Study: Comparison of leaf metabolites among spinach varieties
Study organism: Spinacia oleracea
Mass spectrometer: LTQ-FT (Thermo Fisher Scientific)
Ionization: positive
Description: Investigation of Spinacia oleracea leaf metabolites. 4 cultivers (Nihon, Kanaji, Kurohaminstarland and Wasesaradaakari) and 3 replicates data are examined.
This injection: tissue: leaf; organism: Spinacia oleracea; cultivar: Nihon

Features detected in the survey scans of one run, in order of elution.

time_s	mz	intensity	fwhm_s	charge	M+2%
9	188.019	1.8e4	41	-	-
9	304.637	1.2e4	8	-	-
11	308.001	4.0e4	8	-	-
12	570.312	4.8e3	29	-	-
15	359.753	8.4e3	17	-	-
17	553.931	1.6e4	22	-	-
19	1361.766	9.5e3	37	-	-
19	378.020	8.3e3	15	-	-
19	551.351	8.1e3	22	-	-
21	269.814	7.8e3	10	-	-
21	812.920	5.8e3	30	-	-
22	539.613	8.0e3	50	-	-
24	376.031	4.2e4	67	-	-
24	117.590	7.4e3	17	-	-
26	235.160	5.5e3	16	-	-
29	378.027	3.8e4	37	-	-
29	415.198	1.6e4	17	-	-
29	579.271	6.5e3	18	-	-
29	811.942	5.6e3	14	-	-
31	469.355	5.8e3	10	-	-
34	304.637	1.1e4	27	-	-
36	810.936	5.0e4	19	-	-
36	376.023	1.2e4	17	-	-
38	307.997	6.0e3	31	-	-
40	1080.556	1.1e4	27	-	-
42	309.998	3.0e4	15	-	-
44	269.808	6.5e3	23	-	-
46	608.268	6.2e3	32	-	-
46	188.017	5.5e3	25	-	-
48	236.184	3.7e4	7	-	-
48	304.637	8.6e3	9	-	-
49	378.027	3.8e4	90	-	-
49	378.020	7.1e3	30	-	-
49	117.590	6.9e3	12	-	-
49	305.143	5.4e3	12	-	-
49	405.216	4.9e3	64	-	-
49	405.467	3.8e3	7	-	-
51	188.019	1.8e4	27	-	-
53	380.042	7.2e3	111	-	-
53	215.848	6.3e3	12	-	-
56	540.956	1.0e4	25	-	-
56	751.069	8.2e3	41	-	-
56	625.277	8.2e3	12	-	-
56	270.306	4.6e3	13	-	-
58	1101.634	4.9e3	18	-	-
59	1101.732	4.4e3	17	-	-
61	308.001	4.6e4	73	-	-
61	309.998	3.1e4	25	-	-
61	304.637	1.1e4	18	-	-
61	380.043	7.4e3	12	-	-
63	189.018	2.1e4	60	-	-
63	117.590	8.7e3	21	-	-
63	469.354	6.0e3	19	-	-
63	553.249	5.7e3	13	-	-
63	541.291	5.7e3	15	-	-
65	235.182	2.5e4	11	1	-
65	405.218	5.6e3	13	-	-
65	811.941	4.8e3	22	-	-
69	394.318	9.8e3	17	-	-
69	215.851	6.8e3	15	-	-
73	304.637	1.1e4	24	-	-
74	579.270	1.0e4	27	-	-
74	269.811	7.0e3	47	-	-
74	541.270	6.3e3	21	-	-
74	611.299	6.2e3	42	-	-
76	539.619	1.2e4	54	-	-
76	541.616	1.1e4	69	-	-
76	1361.762	1.0e4	19	-	-
76	1219.567	8.0e3	11	-	-
76	985.317	6.4e3	19	-	-
76	540.973	2.8e3	9	-	-
80	188.019	1.7e4	20	-	-
80	415.198	1.6e4	21	-	-
83	625.277	8.7e3	21	-	-
83	104.161	7.7e3	14	-	-
83	405.205	6.1e3	46	-	-
84	189.020	4.0e3	19	-	-
86	1116.060	7.1e3	17	-	-
86	810.326	4.8e3	27	-	-
88	309.998	3.0e4	34	-	-
88	188.019	1.7e4	48	-	-
88	811.350	7.2e3	46	-	-
88	834.410	6.9e3	23	-	-
90	308.001	4.0e4	33	-	-
92	378.029	3.5e4	55	-	-
92	189.018	1.7e4	32	-	-
92	609.243	1.0e4	45	-	-
92	376.023	9.6e3	44	-	-
92	189.019	4.5e3	25	-	-
93	810.936	2.8e4	27	-	-
93	539.625	1.4e4	23	1	-
93	359.751	1.1e4	52	-	-
93	236.177	3.2e3	29	-	-
96	235.182	3.2e4	10	-	-
96	844.459	7.8e3	25	-	-
96	378.020	6.8e3	44	-	-
98	304.637	1.1e4	20	-	-
98	611.272	6.6e3	34	-	-
100	811.939	6.3e3	17	-	-
103	610.267	1.6e4	27	-	-
